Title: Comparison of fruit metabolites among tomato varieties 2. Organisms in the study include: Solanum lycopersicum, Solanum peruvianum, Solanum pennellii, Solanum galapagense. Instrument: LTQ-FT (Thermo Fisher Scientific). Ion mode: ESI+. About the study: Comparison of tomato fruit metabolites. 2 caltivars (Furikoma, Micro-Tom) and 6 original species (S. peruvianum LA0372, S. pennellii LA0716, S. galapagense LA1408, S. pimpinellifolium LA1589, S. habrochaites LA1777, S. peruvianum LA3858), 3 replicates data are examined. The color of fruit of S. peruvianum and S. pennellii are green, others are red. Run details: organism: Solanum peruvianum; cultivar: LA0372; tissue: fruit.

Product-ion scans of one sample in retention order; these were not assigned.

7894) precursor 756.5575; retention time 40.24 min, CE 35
<mz_values>738.123 496.429 615.527 575.182 478.524 609.355 500.451 544.750 559.305 501.954 386.112 688.344 573.296 685.430 509.473 476.340 710.392 494.139 461.540 534.042 324.287 754.924</mz_values>
<intensity_values>100 57 41 37 30 27 25 21 20 14 13 11 10 10 9 8 8 6 6 5 5 5</intensity_values>

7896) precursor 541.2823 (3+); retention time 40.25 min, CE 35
<mz_values>736.495 491.393 509.726 525.761 737.387 679.964 497.824</mz_values>
<intensity_values>100 14 9 5 5 5 4</intensity_values>

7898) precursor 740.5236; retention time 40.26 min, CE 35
<mz_values>599.427</mz_values>
<intensity_values>100</intensity_values>

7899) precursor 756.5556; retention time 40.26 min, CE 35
<mz_values>615.447 478.434 496.529 500.376 738.512 419.403 559.427 609.248 734.668 360.063 518.234 273.343 502.486 576.460 583.594 720.570 541.423 620.346 535.373 703.084 627.268 518.846</mz_values>
<intensity_values>100 65 56 52 50 35 32 28 22 18 17 16 16 15 14 13 12 11 11 11 11 11</intensity_values>

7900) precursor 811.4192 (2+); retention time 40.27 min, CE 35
<mz_values>736.800 680.245 737.430 666.194 681.023 1165.556 788.320 722.875 788.986 793.703 1222.530 1164.610 1066.564 666.905 995.369 728.094 1221.431 1065.475 1166.646 723.725</mz_values>
<intensity_values>100 57 33 17 16 16 15 12 10 10 10 9 8 7 6 5 5 5 5 4</intensity_values>

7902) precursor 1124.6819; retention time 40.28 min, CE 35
<mz_values>1066.585 1065.613 1106.557 1105.607 995.596 994.615 1038.673 1096.667 1037.653</mz_values>
<intensity_values>100 92 25 21 8 7 4 4 3</intensity_values>

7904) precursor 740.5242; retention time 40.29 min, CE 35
<mz_values>599.434</mz_values>
<intensity_values>100</intensity_values>

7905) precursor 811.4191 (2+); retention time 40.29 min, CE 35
<mz_values>736.791 680.259 737.461 681.009 1165.541 666.241 788.335 1164.635 722.821 1222.500 1066.476 793.754 728.059 788.976 1166.423 1065.504 794.517 802.304 667.062 995.454 723.426 1223.550</mz_values>
<intensity_values>100 46 33 18 17 16 16 12 12 10 8 8 7 7 5 5 4 4 4 4 3 3</intensity_values>

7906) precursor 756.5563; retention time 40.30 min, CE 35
<mz_values>615.345 500.207 496.473 738.478 502.367 559.468 721.188 494.332 545.357 514.371 599.806 417.245 478.514 740.270 591.779 518.455 568.097 667.453 741.459 527.461 609.413</mz_values>
<intensity_values>100 57 49 44 34 30 30 30 23 21 21 20 19 17 15 14 10 9 8 5 5</intensity_values>

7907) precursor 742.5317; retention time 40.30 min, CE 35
<mz_values>601.470 600.601 599.410</mz_values>
<intensity_values>100 17 9</intensity_values>

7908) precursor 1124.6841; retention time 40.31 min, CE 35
<mz_values>1066.643 1065.784 1106.627 995.531 1105.691 1038.700 1096.580 1067.648</mz_values>
<intensity_values>100 28 26 7 5 4 4 3</intensity_values>

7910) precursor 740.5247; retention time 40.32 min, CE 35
<mz_values>599.414</mz_values>
<intensity_values>100</intensity_values>
